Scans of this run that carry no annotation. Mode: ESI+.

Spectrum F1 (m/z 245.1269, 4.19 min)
120.086 806
122.092 687
158.100 985
184.082 164
186.131 1000
198.119 761
219.091 731
226.219 701

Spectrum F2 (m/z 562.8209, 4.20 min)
114.060 324
191.077 393
199.107 453
199.143 563
227.107 607
229.158 712
245.110 542
272.111 413
314.175 328
322.177 312
344.183 1000
345.184 498
360.198 300
472.301 348

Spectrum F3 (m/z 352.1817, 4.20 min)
118.090 122
120.074 181
159.085 116
179.121 323
180.106 116
197.007 173
229.147 78
234.156 99
235.060 74
235.110 734
236.109 451
287.177 89
306.206 122
352.185 1000

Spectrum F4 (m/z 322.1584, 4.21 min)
143.118 75
153.041 60
162.100 87
206.019 91
218.129 380
219.088 63
245.123 54
246.155 217
247.161 84
274.153 616
275.158 115
289.082 58
299.086 90
322.157 1000

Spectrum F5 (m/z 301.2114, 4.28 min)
100.077 261
129.066 608
130.032 286
130.051 1000
147.053 322
147.080 628
170.111 296
172.161 236
186.062 186
231.128 317
278.159 136
283.191 236
285.147 176
301.207 548

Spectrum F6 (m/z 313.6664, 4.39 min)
86.097 234
102.090 118
116.074 611
117.078 180
175.035 134
183.151 266
194.083 118
195.132 141
211.147 300
237.126 136
252.198 120
273.131 1000
274.149 136
301.128 186

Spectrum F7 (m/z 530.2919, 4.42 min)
155.089 264
156.075 221
215.147 221
229.155 1000
252.110 239
263.116 212
284.124 264
295.225 218
299.138 264
317.176 199
401.112 196
405.191 209
527.201 212
530.291 767

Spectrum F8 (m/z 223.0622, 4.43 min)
133.062 62
159.968 133
163.111 115
199.948 106
207.024 154
223.062 1000

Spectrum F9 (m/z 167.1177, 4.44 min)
84.973 613
98.062 420
122.052 1000
143.947 511
144.001 455
154.029 625

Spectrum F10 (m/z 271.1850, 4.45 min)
95.090 867
168.139 493
170.057 560
211.144 667
211.869 560
213.932 667
229.066 827
240.112 253
248.087 1000
253.157 853
257.246 693
262.086 667

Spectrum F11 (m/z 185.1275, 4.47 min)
87.042 228
125.058 737
126.086 386
160.971 1000
161.971 948

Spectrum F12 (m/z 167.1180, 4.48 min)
84.956 176
120.081 130
120.979 122
130.997 127
138.094 94
139.120 171
149.095 86
149.132 76
162.010 158
167.117 1000

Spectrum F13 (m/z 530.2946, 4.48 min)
86.100 306
160.045 264
166.087 217
183.148 494
213.142 230
229.114 323
229.154 1000
230.153 230
244.132 264
255.122 464
300.123 217
326.207 277
448.265 340
527.314 221

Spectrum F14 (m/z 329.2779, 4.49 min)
86.098 877
115.072 912
129.095 964
171.129 1000
211.166 579
213.156 859
244.168 877
245.131 684
246.139 702
273.156 667
277.212 912
283.124 842
311.217 333
327.004 351

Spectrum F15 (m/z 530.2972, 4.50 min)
116.055 187
119.018 208
195.107 204
229.157 1000
230.155 387
240.007 201
243.005 263
249.118 194
295.192 180
314.062 187
352.192 228
401.206 214
490.940 194
528.317 325

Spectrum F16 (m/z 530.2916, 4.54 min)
120.065 271
130.079 271
158.056 266
229.153 1000
230.163 821
234.121 298
246.121 303
293.167 252
326.215 252
349.099 257
351.001 252
351.260 257
509.984 248
530.294 816

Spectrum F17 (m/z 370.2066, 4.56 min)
86.094 135
159.114 82
178.063 80
183.093 130
183.148 123
189.047 82
211.151 138
212.073 79
219.079 109
229.152 1000
230.156 88
273.133 558
274.135 329
301.132 436

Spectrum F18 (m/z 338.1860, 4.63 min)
143.123 220
165.138 492
171.112 213
190.096 244
219.111 189
244.100 197
247.127 319
248.128 197
254.116 299
278.185 209
304.121 205
310.199 264
323.131 228
338.188 1000

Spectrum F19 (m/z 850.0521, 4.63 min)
214.153 74
234.956 76
245.939 79
369.013 86
452.935 121
460.206 84
563.938 92
655.989 85
675.991 167
748.384 79
807.989 1000
809.001 256
809.976 92
850.049 570

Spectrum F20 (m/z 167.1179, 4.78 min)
120.084 162
120.984 109
125.991 99
149.102 195
149.160 182
162.001 198
165.156 36
167.116 1000

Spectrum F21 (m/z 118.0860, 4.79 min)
117.103 103
117.901 114
118.085 1000
118.301 46

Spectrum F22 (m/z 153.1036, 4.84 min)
110.974 118
135.092 171
137.069 168
153.102 1000

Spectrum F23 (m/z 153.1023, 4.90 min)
85.062 291
128.983 230
131.975 83
153.102 1000

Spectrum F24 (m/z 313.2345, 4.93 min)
95.086 189
97.067 187
107.081 242
114.092 175
167.056 347
180.143 172
195.051 227
212.153 192
213.059 213
255.123 172
266.093 178
266.129 1000
277.210 708
295.230 376

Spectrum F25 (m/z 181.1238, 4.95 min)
108.959 90
120.080 69
135.098 53
153.123 59
166.089 56
181.121 1000

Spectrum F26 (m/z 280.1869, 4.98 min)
166.859 142
192.083 127
212.033 122
276.076 83
278.183 108
280.191 1000

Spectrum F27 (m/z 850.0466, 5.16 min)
227.920 62
231.092 68
297.942 81
319.930 66
339.923 57
464.226 59
543.955 98
635.937 82
675.984 166
695.983 83
807.901 70
808.005 1000
809.012 181
850.042 353

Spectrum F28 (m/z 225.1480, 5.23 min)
151.155 70
199.184 114
225.147 1000

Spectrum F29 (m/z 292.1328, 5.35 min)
81.071 194
116.068 143
190.963 215
233.124 203
246.123 188
247.225 93
251.145 182
277.204 149
290.108 143
290.188 149
292.131 1000

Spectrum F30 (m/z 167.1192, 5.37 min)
84.961 398
105.033 253
120.077 226
120.969 249
124.084 109
139.086 199
143.989 317
150.159 54
162.008 461
167.119 1000

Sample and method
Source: Staphylococcus pettenkoferi
Mass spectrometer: maXis
Run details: medium: Tryptic Soy Broth; material: bacterial culture supernatant extract; extract: methanol; setting: healthy human skin isolate
Dataset: Staphylococcus healthy skin isolates
